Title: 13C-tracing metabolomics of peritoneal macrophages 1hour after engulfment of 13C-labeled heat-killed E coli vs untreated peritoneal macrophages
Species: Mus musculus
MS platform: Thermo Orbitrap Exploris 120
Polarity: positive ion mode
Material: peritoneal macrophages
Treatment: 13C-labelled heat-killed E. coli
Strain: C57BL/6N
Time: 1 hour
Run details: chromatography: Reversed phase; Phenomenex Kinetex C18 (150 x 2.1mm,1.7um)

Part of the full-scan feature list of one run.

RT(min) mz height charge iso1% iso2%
4.64 88.004 8.7e4 - - -
4.64 184.986 9.1e5 - - -
4.64 161.969 1.4e5 - - -
4.64 101.012 9.5e4 - - -
4.64 71.029 8.0e4 - - -
4.64 78.500 7.0e4 - - -
4.65 102.034 6.0e5 - - -
4.65 119.030 1.2e5 - - -
4.66 100.510 1.5e6 - - -
4.66 112.018 1.0e6 - - -
4.66 90.507 5.4e5 - - -
4.66 161.970 1.4e5 - - -
4.66 101.012 9.3e4 - - -
4.66 97.969 7.9e4 - - -
4.66 176.972 1.1e6 - - -
4.66 148.977 4.6e5 - - -
4.66 156.991 1.7e5 - - -
4.66 449.294 6.8e4 - - -
4.67 87.506 9.6e4 - - -
4.68 115.964 3.3e5 - - -
4.68 78.500 6.7e4 - - -
4.69 98.016 1.6e5 - - -
4.69 101.011 8.7e4 - - -
4.70 119.029 9.1e4 - - -
4.70 131.974 1.6e6 - - -
4.71 68.993 7.3e5 - - -
4.71 98.510 3.1e5 - - -
4.71 156.991 1.7e5 - - -
4.72 182.990 1.2e5 - - -
4.73 98.016 1.1e5 - - -
4.73 112.520 9.9e4 - - -
4.73 112.018 8.8e5 - - -
4.73 115.964 2.6e5 - - -
4.73 143.959 1.3e5 - - -
4.74 119.029 8.9e4 - - -
4.74 70.013 3.3e5 - - -
4.75 182.990 6.8e4 - - -
4.76 68.993 7.0e5 - - -
4.76 98.016 1.2e5 - - -
4.77 90.507 4.5e5 - - -
4.77 181.996 8.5e4 - - -
4.77 87.506 7.6e4 - - -
4.77 110.018 7.0e4 - - -
4.79 68.993 6.5e5 - - -
4.79 112.520 8.2e4 - - -
4.79 115.964 2.6e5 - - -
4.79 119.029 1.0e5 - - -
4.80 87.506 7.6e4 - - -
4.81 131.974 1.5e6 - - -
4.81 82.537 8.1e5 - - -
4.81 100.510 1.6e6 - - -
4.81 79.018 6.4e5 - - -
4.81 68.993 5.9e5 - - -
4.81 101.012 8.4e4 - - -
4.82 186.956 1.6e6 - - -
4.82 99.015 6.4e4 - - -
4.83 100.510 1.6e6 - - -
4.83 161.970 1.7e5 - - -
4.83 182.988 1.2e5 - - -
4.84 101.012 1.0e5 - - -
4.84 68.993 6.8e5 - - -
4.84 119.029 1.1e5 - - -
4.84 182.990 6.7e4 - - -
4.84 110.023 6.5e4 - - -
4.85 90.507 6.1e5 - - -
4.85 143.959 1.5e5 - - -
4.87 90.507 5.9e5 - - -
4.87 115.964 2.4e5 - - -
4.87 91.028 1.4e5 - - -
4.87 101.012 1.1e5 - - -
4.87 119.029 8.8e4 - - -
4.88 112.018 7.3e5 - - -
4.88 184.986 7.9e5 - - -
4.88 68.993 6.2e5 - - -
4.88 99.015 6.5e4 - - -
4.91 90.507 5.4e5 - - -
4.92 184.986 8.0e5 - - -
4.92 112.018 7.5e5 - - -
4.94 68.993 5.8e5 - - -
4.94 98.016 9.5e4 - - -
4.95 119.029 8.4e4 - - -
4.96 184.986 7.6e5 - - -
4.99 98.516 1.3e5 - - -
